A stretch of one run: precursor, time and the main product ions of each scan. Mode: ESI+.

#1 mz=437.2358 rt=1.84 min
-----
(114.9632,5),
(116.0710,26),
(131.9535,5),
(136.0753,11),
(142.0861,7),
(155.1262,5),
(169.1340,100),
(197.1291,84),
(201.1221,15),
(209.0889,10),
(211.0987,5),
(227.1024,79),
(229.1162,16),
(298.1949,5),
(326.1715,32),
(344.1758,7),
(410.2437,5),
(437.2308,7)
-----

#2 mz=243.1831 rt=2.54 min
-----
(79.0524,4),
(81.0692,11),
(84.0801,18),
(95.0839,9),
(101.0229,4),
(102.0908,100),
(103.0944,8),
(110.0713,16),
(120.0791,12),
(121.0985,5),
(123.1164,39),
(124.1183,8),
(127.0894,4),
(128.1060,22),
(144.0820,4),
(159.1148,4),
(196.1410,5),
(226.1113,4)
-----

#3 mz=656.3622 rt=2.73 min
-----
(157.0974,14),
(183.1495,48),
(185.0924,31),
(211.1439,43),
(217.1181,19),
(230.1140,45),
(235.0921,22),
(294.1804,19),
(312.1921,31),
(314.1346,14),
(331.1610,26),
(332.1457,100),
(333.1474,14),
(422.2396,13),
(440.2504,26),
(523.2863,22),
(541.2981,37),
(656.3602,44)
-----

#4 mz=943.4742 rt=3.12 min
-----
(186.1246,8),
(284.1246,43),
(285.1263,8),
(369.2131,14),
(387.2005,10),
(397.2082,51),
(398.2107,10),
(496.2755,27),
(497.2360,8),
(502.2665,26),
(503.2668,10),
(610.3194,16),
(625.3187,18),
(709.3854,14),
(730.3616,100),
(731.3629,35),
(732.3665,8),
(943.4724,55)
-----

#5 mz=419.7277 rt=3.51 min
-----
(120.0803,17),
(127.0865,22),
(133.0612,14),
(155.0813,100),
(156.0844,10),
(183.1495,73),
(213.0872,32),
(217.1335,68),
(218.1362,10),
(224.1381,7),
(230.1141,79),
(240.1713,21),
(245.1287,37),
(252.1340,34),
(337.2231,50),
(338.2258,7),
(365.2181,12),
(399.2030,29)
-----

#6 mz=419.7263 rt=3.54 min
-----
(120.0801,15),
(127.0859,26),
(155.0811,100),
(156.0840,10),
(183.1489,87),
(213.0867,35),
(217.1331,87),
(218.1352,12),
(230.1131,84),
(231.1143,14),
(240.1697,20),
(245.1283,31),
(252.1338,29),
(285.1949,13),
(337.2227,48),
(365.2150,14),
(371.2101,11),
(399.2011,24)
-----

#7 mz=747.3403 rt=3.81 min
-----
(101.1055,3),
(129.1025,9),
(147.1125,13),
(215.1408,3),
(217.1345,6),
(226.1560,16),
(229.1561,7),
(232.0655,6),
(244.1661,100),
(245.1693,10),
(260.0570,4),
(329.1161,5),
(357.1120,34),
(358.1153,8),
(360.1909,4),
(488.2861,6),
(504.1782,4),
(747.3401,81)
-----

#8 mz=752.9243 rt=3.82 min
-----
(211.1432,13),
(215.1394,100),
(216.1428,11),
(226.1200,31),
(229.1539,12),
(230.1136,13),
(244.1292,23),
(308.1972,13),
(316.1863,11),
(340.1631,41),
(391.2357,11),
(425.2516,12),
(440.2508,9),
(453.2466,28),
(454.2468,9),
(635.3496,11),
(638.3512,26),
(653.3635,22)
-----

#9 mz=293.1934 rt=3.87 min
-----
(93.0409,13),
(110.0705,31),
(116.0687,11),
(120.0808,27),
(136.0811,21),
(138.1265,22),
(171.0703,21),
(175.0637,21),
(175.1175,12),
(193.1255,27),
(194.0864,30),
(195.0921,26),
(207.0851,16),
(212.0950,100),
(217.1130,11),
(230.1068,97),
(239.1094,11),
(248.1160,36)
-----

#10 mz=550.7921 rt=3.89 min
-----
(133.0598,10),
(136.0748,48),
(155.0818,30),
(183.1484,45),
(213.0863,28),
(217.1328,28),
(230.1134,100),
(231.1157,14),
(235.1439,31),
(240.1681,12),
(245.1277,18),
(252.1345,15),
(263.1365,14),
(337.2226,45),
(338.2231,9),
(365.2164,28),
(366.2184,9),
(399.2011,11)
-----

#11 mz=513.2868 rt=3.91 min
-----
(120.0800,36),
(126.0544,15),
(167.1177,11),
(171.1486,27),
(195.1123,23),
(199.1433,11),
(209.0928,12),
(217.1330,49),
(227.1026,10),
(233.1633,9),
(245.1151,100),
(246.1201,12),
(342.1801,45),
(358.2107,10),
(427.2689,19),
(455.2629,36),
(456.2678,12),
(472.2918,14)
-----

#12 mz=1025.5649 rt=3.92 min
-----
(199.1442,6),
(230.1149,5),
(245.1146,7),
(342.1816,9),
(355.1616,5),
(373.1709,9),
(455.2645,16),
(583.3243,27),
(584.3241,13),
(653.4007,9),
(654.4000,5),
(682.3888,5),
(781.4575,38),
(782.4599,18),
(827.4279,100),
(828.4302,37),
(829.4340,12),
(1025.5636,47)
-----

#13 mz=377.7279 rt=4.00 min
-----
(100.0715,6),
(120.0791,8),
(129.1020,9),
(169.1333,73),
(174.1288,5),
(195.1121,5),
(197.1283,100),
(198.1302,9),
(199.1224,5),
(235.1155,6),
(244.1647,7),
(263.1371,6),
(294.1800,8),
(296.1955,46),
(297.2008,11),
(300.0825,5),
(300.1361,5),
(367.2680,9)
-----

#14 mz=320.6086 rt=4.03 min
-----
(116.0697,83),
(120.0809,37),
(136.0043,74),
(154.0158,56),
(171.0429,49),
(172.0269,83),
(228.1035,44),
(248.0107,48),
(251.0962,93),
(260.0108,94),
(265.0935,39),
(273.0915,74),
(274.0951,87),
(278.0212,90),
(290.0208,68),
(301.0843,38),
(308.0302,100),
(317.0457,43)
-----

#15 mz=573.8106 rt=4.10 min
-----
(98.0591,20),
(110.0699,15),
(120.0807,26),
(171.1487,72),
(183.1506,16),
(199.1426,39),
(211.1398,13),
(217.1328,32),
(227.0992,15),
(229.1543,30),
(245.1270,21),
(425.2103,19),
(426.2156,54),
(426.7168,27),
(474.7419,100),
(475.2413,41),
(475.7441,13),
(572.3027,17)
-----

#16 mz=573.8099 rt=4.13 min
-----
(116.0676,41),
(120.0795,54),
(129.1009,32),
(136.0729,40),
(155.0803,35),
(171.1459,79),
(183.1482,34),
(187.1065,43),
(199.1425,31),
(217.1318,51),
(229.1552,66),
(230.1159,29),
(263.1311,39),
(426.2194,51),
(426.7151,39),
(474.7382,100),
(475.2424,52),
(475.7399,29)
-----

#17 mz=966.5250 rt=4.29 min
-----
(120.0795,4),
(169.1325,4),
(197.1281,5),
(213.1216,5),
(244.1282,5),
(263.1393,13),
(264.1391,5),
(310.1417,4),
(330.1833,4),
(360.1916,100),
(361.1943,22),
(381.2105,6),
(409.2072,17),
(419.2330,4),
(480.2780,4),
(508.2760,15),
(509.2807,6),
(607.3376,10)
-----

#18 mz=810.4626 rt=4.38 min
-----
(120.0795,4),
(169.1324,6),
(183.1482,4),
(195.1116,4),
(197.1264,6),
(200.1408,6),
(213.1234,4),
(263.1383,33),
(264.1401,7),
(308.1948,7),
(326.2058,5),
(360.1911,100),
(361.1944,21),
(362.2005,5),
(459.2665,4),
(489.3064,5),
(620.3451,5),
(638.3545,10)
-----

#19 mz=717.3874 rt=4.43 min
-----
(120.0789,20),
(169.1346,44),
(170.1389,16),
(200.1407,22),
(229.1531,17),
(245.1133,100),
(246.1154,21),
(268.2065,20),
(310.1388,45),
(311.1405,17),
(326.2050,15),
(342.1775,20),
(381.2139,46),
(409.2076,62),
(455.2680,24),
(508.2746,36),
(583.3229,22),
(584.3215,16)
-----

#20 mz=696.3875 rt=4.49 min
-----
(86.0959,14),
(120.0797,23),
(181.1039,13),
(183.1493,15),
(200.1386,39),
(201.1222,17),
(215.1360,16),
(217.1283,14),
(229.1518,28),
(245.1126,100),
(342.1861,25),
(360.1964,13),
(373.1945,15),
(427.2672,17),
(430.1854,15),
(583.3206,21),
(584.3265,12),
(620.3318,12)
-----

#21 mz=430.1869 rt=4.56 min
-----
(110.0721,34),
(120.0802,24),
(129.1049,23),
(220.1046,19),
(255.1127,25),
(272.1321,31),
(276.1157,22),
(287.1285,19),
(300.1364,30),
(310.1507,56),
(333.1538,18),
(345.6661,34),
(346.1661,20),
(359.6643,20),
(360.1636,18),
(394.1924,100),
(394.6941,21),
(430.1854,36)
-----

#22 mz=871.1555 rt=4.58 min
-----
(101.0717,22),
(120.0814,23),
(197.1267,26),
(199.1084,36),
(226.1173,29),
(227.1028,85),
(229.1180,33),
(245.1217,28),
(296.1945,20),
(340.1566,27),
(342.1791,26),
(344.1805,100),
(345.1828,29),
(453.2449,52),
(583.3209,74),
(584.3250,35),
(653.3588,37),
(654.3655,27)
-----

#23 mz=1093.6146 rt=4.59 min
-----
(144.0652,9),
(197.1309,9),
(211.1436,8),
(227.1025,28),
(229.1176,12),
(231.1257,10),
(247.1295,12),
(308.1964,8),
(326.1666,9),
(344.1800,100),
(345.1802,17),
(355.1640,9),
(583.3227,23),
(636.3607,9),
(926.4882,23),
(927.5089,10),
(928.5067,10),
(1033.6525,9)
-----

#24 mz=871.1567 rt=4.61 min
-----
(120.0817,17),
(169.1274,19),
(183.1475,16),
(195.1113,16),
(197.1266,17),
(217.1293,19),
(227.1029,38),
(230.1150,27),
(340.1588,31),
(342.1782,23),
(344.1816,100),
(345.1854,18),
(453.2418,18),
(455.2632,28),
(583.3215,67),
(584.3251,26),
(638.3503,18),
(653.3598,28)
-----

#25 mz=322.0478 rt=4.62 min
-----
(114.0992,19),
(120.0811,19),
(132.0785,20),
(156.0737,18),
(166.0926,15),
(167.0168,15),
(178.0908,20),
(201.0186,28),
(227.9819,30),
(230.0010,15),
(245.9953,23),
(248.0138,26),
(260.0113,57),
(260.9952,17),
(278.0226,82),
(290.0192,66),
(308.0312,100),
(322.0457,44)
-----

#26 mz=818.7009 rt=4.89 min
-----
(86.0961,52),
(129.1006,64),
(130.0482,48),
(136.0757,100),
(148.0596,50),
(167.0793,50),
(185.0891,60),
(199.1779,62),
(200.1787,44),
(215.1383,49),
(227.1722,92),
(228.1695,44),
(243.1323,46),
(294.1795,53),
(411.2525,48),
(526.2493,51),
(540.3049,43),
(660.8522,56)
-----

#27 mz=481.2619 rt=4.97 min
-----
(84.0831,23),
(93.0466,14),
(110.0706,21),
(120.0825,17),
(121.0846,18),
(129.0992,26),
(152.0953,13),
(172.0957,17),
(221.1381,14),
(226.1380,12),
(229.1262,14),
(232.1317,20),
(233.1894,18),
(275.0980,14),
(344.8630,12),
(354.2692,12),
(364.2079,13),
(481.2605,100)
-----

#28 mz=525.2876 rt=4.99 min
-----
(49.9514,10),
(84.0795,15),
(110.0700,12),
(120.0850,10),
(124.0776,14),
(137.0755,13),
(217.1129,20),
(226.1141,12),
(237.0884,12),
(243.1347,17),
(261.0137,10),
(284.1086,10),
(284.1722,14),
(314.1715,11),
(329.1039,11),
(358.9313,10),
(439.2176,15),
(525.2857,100)
-----

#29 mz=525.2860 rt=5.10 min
-----
(84.0795,16),
(91.0537,9),
(101.0743,15),
(116.0717,15),
(129.1032,12),
(143.1162,9),
(167.0493,9),
(187.1431,11),
(249.0941,11),
(314.1701,17),
(339.1139,10),
(383.2865,9),
(384.1938,12),
(392.2226,9),
(461.2948,9),
(468.7643,9),
(504.2460,10),
(525.2888,100)
-----

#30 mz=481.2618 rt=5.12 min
-----
(98.0043,8),
(99.0758,10),
(102.0700,8),
(123.8895,9),
(130.0677,10),
(132.0992,9),
(156.0778,8),
(172.0925,14),
(173.1245,14),
(188.0688,11),
(208.1251,9),
(211.1227,8),
(217.1369,12),
(277.1773,8),
(405.8937,9),
(450.2172,9),
(479.2154,13),
(481.2620,100)
-----

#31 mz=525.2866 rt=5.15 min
-----
(110.0710,23),
(116.0695,18),
(120.0777,20),
(147.1089,9),
(148.0628,10),
(157.1340,11),
(159.0830,13),
(187.0941,10),
(195.1465,10),
(217.1185,10),
(269.1134,10),
(286.1159,11),
(307.1486,11),
(311.7065,10),
(314.1655,15),
(343.0898,10),
(368.6599,11),
(525.2860,100)
-----

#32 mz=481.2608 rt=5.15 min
-----
(84.0807,11),
(110.0738,18),
(129.1007,13),
(156.0764,10),
(170.1519,10),
(183.1455,9),
(185.0659,9),
(207.1180,10),
(213.1390,10),
(226.1080,10),
(226.1280,13),
(230.1192,9),
(236.1681,10),
(245.0510,9),
(272.1289,9),
(289.1621,9),
(361.8182,11),
(481.2601,100)
-----

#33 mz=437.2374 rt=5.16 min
-----
(91.0556,10),
(120.0806,14),
(130.0645,11),
(136.0756,12),
(166.0925,10),
(172.0984,17),
(183.0434,10),
(202.1070,13),
(209.0869,10),
(226.9639,10),
(266.1266,12),
(280.1426,27),
(313.1964,11),
(324.1645,14),
(334.1806,14),
(363.1694,10),
(373.1582,11),
(437.2362,100)
-----

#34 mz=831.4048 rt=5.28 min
-----
(120.0795,75),
(127.0516,58),
(129.1003,67),
(136.0762,83),
(156.0779,33),
(171.1108,33),
(172.0989,32),
(173.0568,36),
(175.1202,50),
(185.1293,54),
(219.1483,31),
(230.0797,48),
(242.1586,34),
(246.1571,100),
(301.1490,38),
(316.2883,54),
(329.1493,34),
(654.3699,49)
-----

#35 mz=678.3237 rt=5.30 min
-----
(116.0703,20),
(117.0719,7),
(120.0812,9),
(183.1498,75),
(184.1520,8),
(211.1444,68),
(212.1472,16),
(240.0389,18),
(258.0515,38),
(259.0477,9),
(325.1291,100),
(326.1321,25),
(326.2067,31),
(327.2135,10),
(353.1224,95),
(354.1274,19),
(450.1769,16),
(563.2649,8)
-----

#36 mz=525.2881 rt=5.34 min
-----
(100.9924,10),
(110.0703,12),
(127.0916,12),
(131.0009,15),
(136.0754,15),
(172.1025,11),
(173.1253,12),
(196.1130,9),
(235.1206,15),
(267.1480,10),
(280.1397,14),
(314.1753,11),
(422.2056,9),
(435.1821,10),
(441.1196,11),
(517.2598,10),
(519.2965,9),
(525.2869,100)
-----

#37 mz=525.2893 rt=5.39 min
-----
(84.0412,10),
(110.0721,15),
(112.0846,10),
(116.0688,13),
(137.0849,11),
(197.1304,12),
(217.1144,13),
(226.1221,13),
(234.1502,15),
(240.1356,11),
(243.1441,11),
(266.1288,14),
(329.1784,12),
(342.7365,11),
(344.9591,11),
(421.1648,13),
(481.1468,12),
(525.2874,100)
-----

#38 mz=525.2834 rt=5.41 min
-----
(91.0555,9),
(112.0840,11),
(116.0824,10),
(136.0759,8),
(148.0942,9),
(153.1046,10),
(172.0992,10),
(177.1057,9),
(221.1245,10),
(252.0928,10),
(305.0359,11),
(309.1393,10),
(325.1577,9),
(357.1598,10),
(377.1893,10),
(414.1369,9),
(429.1530,9),
(525.2869,100)
-----

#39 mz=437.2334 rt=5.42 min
-----
(84.0817,13),
(100.0517,15),
(116.0760,16),
(121.0999,13),
(141.1029,13),
(156.0781,13),
(157.1325,20),
(199.0889,13),
(233.1892,19),
(238.1228,14),
(243.1317,15),
(247.0902,14),
(254.0978,17),
(256.1138,13),
(295.1944,15),
(352.1746,13),
(380.2026,17),
(437.2364,100)
-----

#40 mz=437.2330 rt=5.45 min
-----
(86.0983,15),
(94.0656,13),
(102.0559,25),
(110.0734,13),
(120.0832,14),
(129.1026,20),
(163.1214,13),
(243.0821,13),
(253.2240,18),
(254.0946,13),
(257.1042,13),
(279.0553,13),
(283.6867,13),
(317.1956,14),
(323.6635,13),
(323.9962,13),
(435.2774,15),
(437.2354,100)
-----

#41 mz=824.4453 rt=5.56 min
-----
(85.0813,20),
(120.0822,34),
(187.1438,32),
(197.1289,26),
(205.0812,20),
(215.1388,100),
(219.1530,23),
(240.1345,18),
(242.1581,23),
(247.1461,31),
(277.1156,24),
(310.2136,27),
(328.2205,49),
(329.2283,23),
(475.2900,35),
(516.2162,18),
(574.3632,19),
(805.4904,23)
-----

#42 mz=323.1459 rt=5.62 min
-----
(110.0712,12),
(132.9344,12),
(153.9838,12),
(215.0387,22),
(227.9816,18),
(230.0000,48),
(243.1192,14),
(245.9948,36),
(248.0096,18),
(251.1225,35),
(260.0108,100),
(261.0063,14),
(278.0193,62),
(290.0198,78),
(291.0329,11),
(308.0299,65),
(309.0353,16),
(323.1469,96)
-----

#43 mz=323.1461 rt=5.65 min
-----
(109.0995,12),
(186.0062,16),
(197.9695,12),
(214.9595,14),
(215.0323,13),
(227.9870,15),
(230.0012,27),
(230.9793,12),
(245.9939,25),
(251.1253,27),
(260.0103,53),
(261.0137,12),
(278.0229,97),
(279.0230,17),
(290.0219,20),
(308.0319,100),
(309.0375,13),
(323.1459,72)
-----

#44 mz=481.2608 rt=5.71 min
-----
(83.0600,7),
(84.0813,9),
(109.1037,7),
(110.0716,7),
(129.1001,12),
(164.1181,7),
(172.0943,15),
(193.0822,6),
(217.1158,7),
(241.0255,7),
(269.0520,7),
(270.0540,9),
(339.3482,8),
(351.0479,7),
(353.1180,7),
(383.1852,10),
(430.7564,7),
(481.2612,100)
-----

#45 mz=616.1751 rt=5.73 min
-----
(120.0836,4),
(136.0720,4),
(147.0872,3),
(171.1204,3),
(243.1441,5),
(268.9184,3),
(359.1235,4),
(465.2204,3),
(488.2433,4),
(542.0165,3),
(557.1622,41),
(558.1663,19),
(559.1682,5),
(596.3438,4),
(613.3465,10),
(614.1836,11),
(614.3327,6),
(616.1754,100)
-----

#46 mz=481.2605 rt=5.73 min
-----
(83.0618,11),
(100.0795,7),
(129.1029,7),
(158.0808,7),
(172.0957,11),
(186.1156,8),
(188.0681,8),
(194.8346,8),
(199.9340,8),
(220.0281,9),
(226.1082,8),
(293.9697,7),
(297.1512,10),
(302.8492,8),
(330.9277,7),
(355.0892,8),
(418.0539,7),
(481.2600,100)
-----

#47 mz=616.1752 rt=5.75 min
-----
(84.0813,1),
(129.1031,2),
(290.1548,2),
(448.2090,1),
(496.9079,1),
(498.1454,2),
(540.0053,2),
(542.4007,1),
(543.1467,2),
(555.1608,2),
(557.1635,38),
(558.1658,15),
(559.1673,6),
(560.1580,2),
(613.3362,3),
(614.1832,6),
(614.3475,2),
(616.1765,100)
-----

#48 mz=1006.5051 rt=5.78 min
-----
(126.0547,15),
(138.0548,16),
(144.0644,5),
(168.0652,17),
(186.0763,28),
(187.0798,2),
(204.0872,100),
(205.0893,9),
(366.1397,74),
(367.1422,12)
-----

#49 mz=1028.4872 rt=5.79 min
-----
(138.0561,7),
(139.0587,4),
(168.0668,5),
(186.0754,7),
(204.0861,19),
(366.1380,7),
(517.2665,6),
(522.7282,25),
(523.2300,17),
(523.7346,5),
(550.1686,7),
(786.8121,10),
(864.3879,5),
(1025.4705,7),
(1025.9843,10),
(1026.4772,7),
(1026.9863,5),
(1028.4855,100)
-----

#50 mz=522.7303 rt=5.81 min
-----
(126.0540,26),
(131.0007,22),
(138.0552,100),
(139.0597,22),
(158.9973,55),
(168.0655,49),
(177.0079,30),
(186.0764,38),
(191.0270,18),
(201.0076,27),
(204.0865,33),
(219.0169,22),
(293.0539,36),
(311.0640,20),
(317.2022,20),
(348.1291,20),
(413.2192,26),
(517.2643,55)
-----

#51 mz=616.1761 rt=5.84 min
-----
(86.0965,1),
(204.0815,1),
(253.0849,1),
(498.1540,3),
(499.1522,1),
(523.2409,1),
(543.1827,1),
(555.1677,3),
(556.1746,1),
(557.1647,33),
(558.1656,13),
(559.1656,2),
(598.1753,1),
(600.3261,1),
(613.3454,3),
(614.1791,12),
(614.3453,1),
(616.1768,100)
-----

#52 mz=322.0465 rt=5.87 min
-----
(95.0495,11),
(153.9800,11),
(179.1485,10),
(187.0289,17),
(225.0960,15),
(227.9842,21),
(230.0003,19),
(245.9953,11),
(248.0105,24),
(260.0108,64),
(278.0213,49),
(279.0217,16),
(289.1075,12),
(290.0210,47),
(294.1211,12),
(308.0308,100),
(309.0286,11),
(322.0474,52)
-----

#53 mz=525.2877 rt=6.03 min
-----
(86.0954,6),
(87.0435,8),
(110.0687,10),
(201.1080,7),
(220.1315,7),
(232.0927,6),
(244.1683,7),
(266.1226,8),
(292.0882,6),
(300.2296,6),
(301.1603,6),
(303.1471,10),
(317.0782,6),
(317.1596,6),
(329.0756,6),
(405.2457,8),
(477.7462,6),
(525.2885,100)
-----

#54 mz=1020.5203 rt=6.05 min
-----
(126.0547,17),
(138.0544,15),
(144.0650,4),
(168.0651,14),
(169.0683,3),
(186.0754,30),
(187.0792,3),
(204.0869,100),
(205.0899,13),
(366.1384,80),
(367.1417,14),
(368.1388,5)
-----

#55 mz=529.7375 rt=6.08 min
-----
(126.0556,39),
(129.1034,27),
(138.0544,58),
(144.0662,31),
(150.0535,24),
(158.9937,52),
(168.0633,43),
(177.0085,29),
(186.0755,100),
(191.0219,23),
(203.0203,31),
(204.0842,36),
(279.0467,23),
(293.0558,24),
(311.0645,24),
(313.1948,35),
(355.2162,30),
(529.7335,24)
-----

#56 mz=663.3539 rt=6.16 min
-----
(136.0759,3),
(151.0725,3),
(227.0629,3),
(229.2066,3),
(303.1575,3),
(340.1620,4),
(341.2370,3),
(427.3846,3),
(436.1368,3),
(437.1944,10),
(464.1025,3),
(501.3032,11),
(501.3502,3),
(548.9857,3),
(559.2330,3),
(616.3881,3),
(622.0249,3),
(663.3557,100)
-----

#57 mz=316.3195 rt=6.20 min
-----
(95.0844,14),
(97.0659,10),
(105.0329,14),
(106.0339,11),
(123.0127,9),
(123.0833,11),
(129.1007,11),
(145.1050,10),
(149.0571,44),
(149.0817,11),
(191.1728,10),
(199.9818,10),
(235.1032,10),
(272.2955,13),
(294.9862,10),
(298.3055,18),
(301.1446,11),
(316.3188,100)
-----

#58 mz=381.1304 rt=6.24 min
-----
(84.0393,9),
(107.0887,8),
(133.0629,7),
(138.0245,8),
(147.1145,9),
(172.0944,9),
(185.0092,9),
(193.1873,7),
(196.9659,9),
(197.1313,7),
(236.0980,8),
(272.0897,8),
(296.9937,10),
(297.1411,8),
(337.0580,9),
(341.2478,8),
(379.2506,10),
(381.1292,100)
-----

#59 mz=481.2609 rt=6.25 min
-----
(110.0701,7),
(111.0705,7),
(146.0789,6),
(147.0897,7),
(156.0745,7),
(164.9226,10),
(172.0970,14),
(214.1240,7),
(228.1514,7),
(254.1052,12),
(266.1840,7),
(277.1825,7),
(308.9718,7),
(311.0858,9),
(335.0885,7),
(364.9824,7),
(385.8125,7),
(481.2615,100)
-----

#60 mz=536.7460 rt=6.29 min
-----
(98.9747,35),
(112.9910,27),
(126.0537,37),
(130.9999,44),
(138.0547,100),
(158.9976,55),
(168.0645,58),
(170.9953,27),
(177.0061,36),
(186.0764,32),
(201.0040,35),
(203.0215,31),
(204.0866,52),
(311.0656,34),
(366.1385,33),
(374.6931,33),
(455.7193,32),
(536.7482,44)
-----

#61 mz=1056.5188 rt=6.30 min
-----
(185.1255,9),
(191.0988,6),
(197.1305,6),
(233.2114,7),
(243.1474,6),
(268.1270,6),
(435.2155,6),
(536.7422,9),
(537.2469,8),
(550.1641,8),
(551.1674,6),
(563.3441,6),
(630.1140,6),
(647.8154,6),
(698.3932,6),
(955.9562,6),
(975.0229,6),
(1056.5205,100)
-----

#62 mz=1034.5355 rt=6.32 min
-----
(84.0431,5),
(109.0269,4),
(126.0537,21),
(138.0553,22),
(139.0601,3),
(144.0626,6),
(168.0658,11),
(186.0766,44),
(187.0787,3),
(203.9136,3),
(204.0867,100),
(205.0913,11),
(366.1385,75),
(367.1392,10),
(368.1395,6),
(415.3112,3),
(455.2040,3),
(664.3602,3)
-----

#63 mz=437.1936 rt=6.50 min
-----
(97.9887,100),
(99.0561,57),
(116.0825,57),
(138.0620,55),
(143.0794,66),
(158.0830,59),
(171.0764,57),
(172.0930,60),
(174.1345,55),
(181.0722,56),
(194.1086,61),
(216.9813,55),
(235.1225,55),
(238.0570,70),
(245.0807,60),
(253.1642,56),
(285.1118,97),
(391.1883,72)
-----

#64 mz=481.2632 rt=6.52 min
-----
(80.0498,8),
(120.0692,7),
(140.0662,7),
(172.0977,26),
(210.0454,7),
(249.1101,8),
(254.0992,9),
(279.9630,6),
(287.1460,7),
(301.0914,7),
(306.9662,7),
(310.9633,6),
(315.1628,7),
(356.8073,6),
(367.1620,7),
(428.9312,6),
(434.3661,7),
(481.2612,100)
-----

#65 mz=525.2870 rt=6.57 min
-----
(123.1165,7),
(158.0815,6),
(163.1139,7),
(183.1645,6),
(186.1099,7),
(199.0974,7),
(217.1306,6),
(256.2349,7),
(259.0843,7),
(324.1006,7),
(353.1182,8),
(360.6510,6),
(378.6928,8),
(385.1998,6),
(399.0788,6),
(407.1886,9),
(492.1870,7),
(525.2861,100)
-----

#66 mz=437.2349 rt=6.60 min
-----
(113.9719,7),
(129.1031,8),
(145.0668,7),
(212.0883,8),
(221.0763,8),
(239.0824,8),
(245.0917,10),
(246.8593,8),
(253.1041,8),
(255.9964,8),
(257.0853,7),
(267.7009,8),
(288.1439,9),
(311.1712,8),
(337.0200,7),
(339.2387,7),
(343.9043,7),
(437.2339,100)
-----

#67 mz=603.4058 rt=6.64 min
-----
(128.0977,8),
(129.0692,8),
(140.0120,8),
(184.0264,7),
(206.1228,7),
(217.2566,8),
(270.0999,7),
(275.1247,7),
(279.1951,7),
(294.0756,7),
(326.2115,7),
(336.8886,7),
(340.2059,7),
(360.8588,8),
(398.1145,12),
(400.2234,7),
(429.3017,7),
(603.4064,100)
-----

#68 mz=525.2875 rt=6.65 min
-----
(103.0565,7),
(114.0887,7),
(120.0959,7),
(123.1165,6),
(128.0729,6),
(129.1073,10),
(146.9933,6),
(172.0969,6),
(177.1271,6),
(184.0761,6),
(254.0980,11),
(305.0502,7),
(390.7126,6),
(404.1740,7),
(406.6795,8),
(499.2107,6),
(511.2114,7),
(525.2869,100)
-----

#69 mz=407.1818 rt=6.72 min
-----
(84.0431,9),
(121.1001,13),
(125.0852,9),
(130.0671,10),
(140.0709,9),
(145.1064,9),
(146.0454,10),
(149.1000,16),
(152.1004,9),
(191.1044,10),
(203.0493,9),
(250.1421,11),
(260.1349,9),
(296.1482,42),
(301.1363,10),
(315.1981,10),
(347.1796,9),
(407.1822,100)
-----

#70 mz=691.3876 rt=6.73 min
-----
(129.1016,10),
(146.0574,7),
(227.0450,7),
(242.1443,7),
(273.1534,8),
(307.2205,7),
(328.1640,7),
(337.0981,7),
(343.1662,11),
(356.2030,7),
(399.1862,7),
(407.1829,14),
(414.9874,7),
(453.4840,7),
(524.2191,8),
(526.2098,9),
(529.3378,8),
(691.3867,100)
-----

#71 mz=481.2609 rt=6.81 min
-----
(81.0309,5),
(86.0965,6),
(96.0931,5),
(130.0874,6),
(172.0989,9),
(191.0795,6),
(199.9229,5),
(217.0749,5),
(221.1205,5),
(222.9748,6),
(263.1972,5),
(266.1322,6),
(315.0673,6),
(336.1286,6),
(349.0101,6),
(367.7714,5),
(479.2853,5),
(481.2611,100)
-----

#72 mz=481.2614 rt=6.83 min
-----
(101.0636,8),
(120.0827,9),
(147.0968,7),
(160.9933,7),
(166.9185,7),
(171.8676,6),
(172.0901,10),
(177.0106,6),
(194.0751,6),
(228.0973,7),
(254.1002,11),
(259.0681,7),
(319.0171,7),
(343.2151,6),
(351.1299,7),
(401.2377,6),
(479.2372,10),
(481.2588,100)
-----

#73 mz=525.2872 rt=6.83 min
-----
(69.9168,8),
(147.0752,7),
(158.0858,10),
(172.0955,13),
(186.1085,7),
(243.0914,8),
(250.9643,7),
(254.0979,9),
(268.8076,7),
(292.2341,7),
(293.2218,7),
(303.1884,8),
(312.0484,7),
(312.1796,9),
(420.0763,7),
(424.7869,7),
(523.3586,9),
(525.2861,100)
-----

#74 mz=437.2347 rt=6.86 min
-----
(95.0825,13),
(99.0422,11),
(149.1387,10),
(175.1194,13),
(176.9233,13),
(194.9485,11),
(201.1276,11),
(210.2037,10),
(247.1310,18),
(265.2522,12),
(305.1750,10),
(307.1018,11),
(354.0974,10),
(371.2102,11),
(380.3198,18),
(435.1501,13),
(435.4850,10),
(437.2341,100)
-----

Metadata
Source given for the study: environmental samples
Instrument: maXis
Preparation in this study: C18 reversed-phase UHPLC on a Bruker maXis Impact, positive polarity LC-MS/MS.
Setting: cave
Material: bacterial isolate
Project: Cave Bacteria Metabolic Profiling
Tags: Cave Bacteria
MassIVE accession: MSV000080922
